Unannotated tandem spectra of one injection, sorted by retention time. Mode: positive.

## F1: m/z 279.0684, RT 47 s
163.028 90; 187.026 57; 207.055 290; 219.047 85;
233.069 318; 233.096 108; 236.080 68; 251.077 999;
252.081 159; 260.887 63

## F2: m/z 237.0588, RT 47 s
115.005 154; 133.015 125; 173.045 186; 189.046 119;
190.023 94; 191.060 466; 209.069 729; 219.052 999;
219.082 164; 220.059 103

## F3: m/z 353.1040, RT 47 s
158.118 219; 191.055 118; 209.069 129; 219.056 429;
237.064 847; 255.056 106; 263.079 172; 307.103 999;
307.138 337; 308.108 159

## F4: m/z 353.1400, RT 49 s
158.115 92; 191.057 141; 209.070 115; 219.052 625;
237.063 999; 238.073 85; 263.079 119; 307.104 287;
307.143 498; 308.109 77

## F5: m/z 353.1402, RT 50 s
191.059 129; 209.069 91; 219.054 502; 237.064 999;
238.068 89; 307.111 133; 307.142 357; 308.148 72

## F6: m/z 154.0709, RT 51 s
87.028 67; 96.035 112; 105.039 84; 116.049 65;
125.054 146; 130.995 57; 133.015 85; 135.945 60;
151.029 75; 154.074 999

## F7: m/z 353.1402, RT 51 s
173.048 62; 191.059 134; 209.068 185; 219.052 744;
220.057 61; 237.063 999; 307.107 153; 307.142 440;
308.146 76; 353.145 113

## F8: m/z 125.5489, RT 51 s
96.051 862; 99.000 676; 105.041 999; 113.963 862

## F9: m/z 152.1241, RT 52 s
117.091 201; 135.100 999; 136.107 84; 152.126 211

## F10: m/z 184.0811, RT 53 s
104.031 123; 109.076 161; 117.043 157; 126.042 437;
135.049 358; 159.969 790; 163.028 134; 174.979 98;
177.977 246; 184.084 999

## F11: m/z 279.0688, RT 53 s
181.036 110; 189.039 172; 207.057 143; 209.066 169;
219.051 240; 225.062 106; 233.072 615; 237.067 183;
251.081 999; 252.081 135

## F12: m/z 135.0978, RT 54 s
77.059 283; 99.078 336; 117.092 999; 118.106 320;
135.101 896

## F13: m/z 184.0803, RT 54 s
113.961 90; 126.043 776; 128.038 94; 135.048 261;
143.994 166; 156.994 117; 159.967 542; 160.972 98;
177.993 96; 184.083 999

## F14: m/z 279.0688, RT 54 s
154.077 111; 164.027 99; 181.037 108; 207.055 197;
219.052 156; 233.067 175; 249.060 109; 251.080 999;
251.194 130; 252.080 139

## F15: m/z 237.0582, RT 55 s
101.062 117; 115.005 147; 163.062 116; 191.061 326;
207.061 105; 208.036 90; 209.039 91; 209.067 673;
219.054 999; 221.073 117

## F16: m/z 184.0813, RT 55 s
84.960 129; 113.037 215; 113.967 125; 117.036 342;
124.951 101; 126.044 999; 142.979 121; 154.072 123;
159.968 432; 161.063 126

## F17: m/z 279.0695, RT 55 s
116.068 98; 163.024 142; 189.038 157; 189.075 87;
207.055 316; 219.049 95; 233.067 451; 234.074 96;
251.079 999; 252.084 200

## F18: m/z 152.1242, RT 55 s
77.061 45; 114.045 65; 117.089 541; 119.035 49;
125.052 46; 132.041 51; 135.101 999; 136.101 78

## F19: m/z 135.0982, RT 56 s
113.965 611; 117.090 999; 117.159 135; 133.017 318

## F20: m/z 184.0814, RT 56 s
104.028 167; 113.968 242; 117.037 202; 125.055 140;
126.043 999; 135.045 148; 145.016 137; 159.967 154;
165.090 136; 184.084 839

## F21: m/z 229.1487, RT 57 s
95.086 854; 141.094 262; 142.933 360; 154.079 410;
158.116 999; 159.111 286; 183.145 262; 184.153 219;
190.037 289; 207.031 303

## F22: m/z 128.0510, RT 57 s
87.029 534; 96.029 636; 99.005 475; 105.037 999;
114.043 417; 114.134 561; 115.007 486; 125.007 657

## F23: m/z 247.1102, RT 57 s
86.094 654; 114.055 581; 115.050 554; 132.099 772;
169.980 826; 194.008 254; 207.030 800; 219.059 763;
221.034 818; 229.120 999

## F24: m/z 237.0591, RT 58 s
186.077 88; 189.013 82; 189.044 90; 191.059 293;
207.026 150; 207.051 101; 209.067 257; 219.051 999;
219.092 94; 220.058 135

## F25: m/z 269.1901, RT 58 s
89.062 101; 101.060 272; 117.092 379; 133.093 146;
135.100 999; 139.039 85; 145.082 129; 163.095 186;
223.144 79; 263.253 84

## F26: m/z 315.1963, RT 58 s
141.066 220; 142.069 217; 157.084 186; 159.126 174;
281.138 234; 293.157 165; 298.177 934; 299.183 299;
300.178 311; 315.201 999

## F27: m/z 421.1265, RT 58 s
157.087 172; 173.046 151; 193.053 253; 209.067 236;
211.064 581; 217.101 427; 241.032 197; 287.041 468;
305.050 999; 421.128 153

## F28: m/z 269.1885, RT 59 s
89.064 74; 101.060 64; 117.091 171; 135.098 999;
136.100 85; 145.081 73; 151.095 84; 223.127 79;
234.953 117; 244.132 113

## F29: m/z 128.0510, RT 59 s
96.030 269; 105.037 999; 109.026 255; 115.009 108;
115.047 280; 123.056 290

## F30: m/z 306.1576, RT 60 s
132.099 792; 154.072 917; 173.055 340; 174.100 414;
175.066 797; 191.052 362; 219.133 999; 241.158 487;
287.037 357; 306.157 474

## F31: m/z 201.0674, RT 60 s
113.094 784; 154.073 868; 158.932 840; 184.964 999;
191.071 943

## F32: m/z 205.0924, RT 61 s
112.993 72; 137.132 86; 146.057 495; 159.091 93;
168.955 56; 170.058 101; 172.977 57; 188.068 999;
189.073 101; 205.095 302

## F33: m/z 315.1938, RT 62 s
157.082 157; 181.071 91; 209.076 135; 215.019 103;
253.179 94; 281.148 398; 293.154 122; 298.174 999;
299.178 195; 313.109 135

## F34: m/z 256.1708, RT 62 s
89.060 149; 133.085 280; 151.095 176; 178.999 114;
180.005 117; 209.072 86; 220.001 85; 221.060 87;
236.945 117; 239.149 999

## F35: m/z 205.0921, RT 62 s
146.060 53; 188.070 999; 189.073 103; 205.095 235

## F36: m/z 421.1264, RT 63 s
193.055 445; 211.065 626; 212.070 260; 241.032 390;
259.038 316; 287.050 292; 305.048 999; 307.136 266;
329.084 264; 421.131 268

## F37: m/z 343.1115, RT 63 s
89.057 310; 129.069 279; 157.084 250; 164.981 304;
171.029 258; 209.068 999; 214.137 307; 227.036 700;
307.145 881; 343.113 743

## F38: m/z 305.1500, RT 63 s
161.018 916; 170.053 811; 191.057 764; 211.063 952;
219.054 905; 224.931 775; 261.095 928; 262.058 940;
284.029 999; 303.181 916

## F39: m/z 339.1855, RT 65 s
146.063 262; 159.105 105; 188.071 905; 189.075 378;
205.098 999; 206.102 288; 207.100 204; 307.891 102;
320.953 156; 337.171 125

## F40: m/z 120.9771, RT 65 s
84.960 999; 84.990 199; 102.971 261; 103.974 111;
120.979 531

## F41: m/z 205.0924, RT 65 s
146.060 147; 188.069 999; 189.072 131; 205.096 257

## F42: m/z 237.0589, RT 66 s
133.089 111; 149.012 172; 171.029 118; 173.047 148;
189.045 149; 191.059 399; 192.073 115; 207.053 149;
209.069 635; 219.054 999

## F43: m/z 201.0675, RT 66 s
152.962 376; 158.010 257; 176.980 129; 183.172 206;
184.968 999; 188.071 293; 195.989 288

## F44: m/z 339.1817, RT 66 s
118.064 119; 121.036 99; 188.068 600; 189.106 127;
205.095 999; 229.230 135; 303.119 102; 311.197 86;
322.127 71; 337.116 113

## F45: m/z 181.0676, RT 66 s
137.081 868; 159.979 868; 161.067 999; 162.063 631;
175.978 596

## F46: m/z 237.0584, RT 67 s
115.005 130; 189.040 197; 191.054 266; 195.990 200;
207.052 234; 209.070 737; 219.053 999; 219.176 103;
220.054 384; 234.948 116

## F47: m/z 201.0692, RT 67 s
85.101 76; 159.964 90; 174.980 136; 176.974 44;
178.979 65; 188.960 86; 191.059 71; 195.045 47;
201.072 999

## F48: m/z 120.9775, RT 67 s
84.960 999; 88.024 129; 93.043 193; 102.970 321;
120.979 239

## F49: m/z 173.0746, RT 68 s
84.950 94; 95.083 68; 142.975 128; 154.075 343;
155.031 89; 155.839 33; 156.961 98; 173.077 999

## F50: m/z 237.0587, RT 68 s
84.044 87; 109.101 83; 133.089 114; 166.083 167;
189.041 104; 191.063 155; 209.075 88; 211.074 85;
219.053 999; 220.057 159

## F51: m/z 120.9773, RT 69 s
84.959 999; 85.043 79; 102.970 476; 120.981 718

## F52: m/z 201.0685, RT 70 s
92.903 524; 167.081 688; 183.017 573; 183.975 999

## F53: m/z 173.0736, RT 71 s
87.041 137; 105.044 211; 116.052 161; 131.929 142;
133.982 218; 143.977 145; 149.939 126; 154.054 422;
154.072 433; 173.076 999

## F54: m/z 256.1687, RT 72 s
154.057 109; 195.210 66; 200.100 45; 209.067 58;
211.015 70; 237.001 61; 239.147 999; 239.237 56;
240.153 144

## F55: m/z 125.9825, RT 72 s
89.940 594; 89.960 622; 90.939 384; 99.001 999

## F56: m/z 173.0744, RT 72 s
95.084 102; 133.977 249; 138.961 102; 154.059 171;
154.072 244; 155.106 116; 156.958 100; 173.077 999

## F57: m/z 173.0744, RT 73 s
143.037 117; 154.054 108; 154.075 188; 154.904 72;
173.077 999

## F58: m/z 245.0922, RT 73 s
156.986 999; 171.029 482; 182.980 544; 188.068 598

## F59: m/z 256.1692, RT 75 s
89.062 215; 133.083 322; 140.080 75; 185.160 88;
195.116 92; 219.206 97; 229.034 78; 236.948 94;
239.147 999; 240.149 92

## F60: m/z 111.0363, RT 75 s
87.002 450; 88.021 999; 90.966 172; 91.025 695;
99.011 615

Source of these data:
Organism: Homo sapiens
Mass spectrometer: maXis
Study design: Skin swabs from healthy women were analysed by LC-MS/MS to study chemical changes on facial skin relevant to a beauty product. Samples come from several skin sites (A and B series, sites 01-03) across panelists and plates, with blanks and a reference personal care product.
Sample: extract: ethanol-water 1:1; method: C18 reverse phase, ESI positive, maXis; clinical group: healthy; material: facial skin swab
Title: Shiseido skin samples
